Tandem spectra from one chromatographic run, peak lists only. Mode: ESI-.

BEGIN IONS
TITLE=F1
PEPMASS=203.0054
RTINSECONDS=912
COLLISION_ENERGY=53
63.8893 41
64.9305 37
75.9234 45
129.0059 100
END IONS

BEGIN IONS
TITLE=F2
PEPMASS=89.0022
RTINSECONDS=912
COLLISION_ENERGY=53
71.0139 100
87.0094 60
END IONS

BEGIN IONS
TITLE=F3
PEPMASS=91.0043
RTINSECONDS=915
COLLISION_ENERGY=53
52.3055 92
57.2931 100
62.6204 96
64.3897 98
END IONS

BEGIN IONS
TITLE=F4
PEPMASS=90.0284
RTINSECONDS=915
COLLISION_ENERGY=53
59.0625 4
90.0285 100
END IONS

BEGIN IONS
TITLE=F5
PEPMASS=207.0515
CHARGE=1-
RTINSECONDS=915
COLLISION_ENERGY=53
56.5462 64
58.1252 68
67.4688 63
72.0061 61
73.0296 92
87.1931 68
90.5519 69
90.6660 100
147.3270 67
198.5117 80
END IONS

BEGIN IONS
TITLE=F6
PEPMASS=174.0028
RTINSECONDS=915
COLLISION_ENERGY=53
61.9882 100
62.8920 2
92.9304 3
99.9179 3
113.1013 3
114.8722 4
127.8790 3
END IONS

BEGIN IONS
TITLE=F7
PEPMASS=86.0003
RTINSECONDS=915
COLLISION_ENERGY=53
68.3937 27
71.2003 26
75.0950 28
86.0002 100
END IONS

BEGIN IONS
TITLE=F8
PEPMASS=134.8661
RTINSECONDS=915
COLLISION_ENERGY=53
51.8063 7
52.0848 8
66.4445 8
75.0090 14
91.9762 12
116.3276 8
134.8668 100
END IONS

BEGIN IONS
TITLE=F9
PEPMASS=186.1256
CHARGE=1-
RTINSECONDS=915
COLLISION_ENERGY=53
60.0003 8
68.9757 10
165.1024 10
186.1257 100
END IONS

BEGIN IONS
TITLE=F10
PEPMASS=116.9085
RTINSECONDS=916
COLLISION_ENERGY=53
53.4590 70
64.3086 53
69.8191 66
73.0295 94
99.9270 100
END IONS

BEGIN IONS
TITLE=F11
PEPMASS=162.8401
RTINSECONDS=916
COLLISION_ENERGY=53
67.1809 81
92.9875 81
109.0852 68
130.6458 79
135.3267 84
138.5336 74
141.6811 80
162.8400 100
END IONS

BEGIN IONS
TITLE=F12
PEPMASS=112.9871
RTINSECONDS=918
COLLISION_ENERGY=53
50.2568 15
52.8211 15
59.4414 16
67.8783 19
68.9958 100
END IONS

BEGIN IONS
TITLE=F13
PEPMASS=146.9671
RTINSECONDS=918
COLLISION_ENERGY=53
50.0083 5
61.9883 100
87.9260 7
89.0250 13
END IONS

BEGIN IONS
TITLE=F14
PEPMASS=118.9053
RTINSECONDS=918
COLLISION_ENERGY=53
50.3048 80
66.2621 100
74.8201 91
END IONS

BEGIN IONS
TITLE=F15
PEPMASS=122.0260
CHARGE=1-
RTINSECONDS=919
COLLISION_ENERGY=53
53.6901 64
94.0308 89
94.6575 69
122.0266 100
END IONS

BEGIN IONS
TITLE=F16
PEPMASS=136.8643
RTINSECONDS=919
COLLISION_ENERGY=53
56.9962 22
73.9113 27
93.0354 100
136.8647 49
END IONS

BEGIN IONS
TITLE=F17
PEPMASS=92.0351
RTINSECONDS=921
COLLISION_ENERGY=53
57.3019 8
81.1164 12
81.4727 9
84.4440 12
92.0353 100
END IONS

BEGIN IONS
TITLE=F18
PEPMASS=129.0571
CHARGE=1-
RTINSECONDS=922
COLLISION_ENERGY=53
58.8536 86
58.8563 83
69.7598 85
84.9438 96
85.0546 83
86.6282 100
END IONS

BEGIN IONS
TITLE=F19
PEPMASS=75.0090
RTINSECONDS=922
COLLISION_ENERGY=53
51.1046 8
71.3312 10
75.0090 100
END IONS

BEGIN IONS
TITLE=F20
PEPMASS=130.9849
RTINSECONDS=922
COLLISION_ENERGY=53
74.9940 80
85.0666 76
102.9900 100
END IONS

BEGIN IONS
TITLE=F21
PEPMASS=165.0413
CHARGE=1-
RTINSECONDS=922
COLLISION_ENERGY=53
51.4650 68
56.1772 72
61.6161 76
63.4638 88
132.7810 94
159.1004 100
END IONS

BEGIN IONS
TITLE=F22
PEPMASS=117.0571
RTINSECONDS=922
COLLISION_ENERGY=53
63.0741 27
71.0504 43
74.8767 26
74.9708 26
89.0237 27
91.9768 51
98.0440 28
99.9270 100
117.0572 54
END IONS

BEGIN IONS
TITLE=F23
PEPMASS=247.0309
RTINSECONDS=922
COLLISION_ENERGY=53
61.0761 67
91.9751 100
117.9141 83
208.1650 79
END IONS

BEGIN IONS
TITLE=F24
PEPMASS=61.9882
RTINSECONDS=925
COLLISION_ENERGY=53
61.9884 100
END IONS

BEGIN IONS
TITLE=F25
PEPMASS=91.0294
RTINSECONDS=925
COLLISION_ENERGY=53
66.0006 25
68.0528 21
69.0693 21
91.0295 100
END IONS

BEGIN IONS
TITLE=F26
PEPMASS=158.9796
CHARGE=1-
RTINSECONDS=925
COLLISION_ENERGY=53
56.2784 30
56.9441 26
62.1162 28
82.4621 36
96.6566 30
103.9908 100
131.9863 56
141.2302 31
END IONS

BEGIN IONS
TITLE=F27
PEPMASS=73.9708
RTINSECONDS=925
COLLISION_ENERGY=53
59.2989 95
73.9708 100
END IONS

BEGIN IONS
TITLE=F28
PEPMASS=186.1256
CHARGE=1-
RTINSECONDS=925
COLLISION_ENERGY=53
77.8985 52
89.1060 62
103.9027 42
131.0838 100
END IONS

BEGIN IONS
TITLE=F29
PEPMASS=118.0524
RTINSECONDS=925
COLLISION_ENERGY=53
65.3553 81
73.1287 84
74.0248 89
79.6158 78
85.4139 98
99.0707 81
103.0387 100
END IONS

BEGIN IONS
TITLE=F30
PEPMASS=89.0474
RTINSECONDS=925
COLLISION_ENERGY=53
71.0140 100
87.0093 67
END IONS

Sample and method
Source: Rattus norvegicus
Acquired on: Thermo Q Exactive Orbitrap
Study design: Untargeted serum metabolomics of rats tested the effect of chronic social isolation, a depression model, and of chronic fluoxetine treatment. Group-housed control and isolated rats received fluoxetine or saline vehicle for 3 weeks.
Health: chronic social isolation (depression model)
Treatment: fluoxetine
Dose: 15 mg/kg/day
Time: 3 weeks treatment
Material: serum
Title: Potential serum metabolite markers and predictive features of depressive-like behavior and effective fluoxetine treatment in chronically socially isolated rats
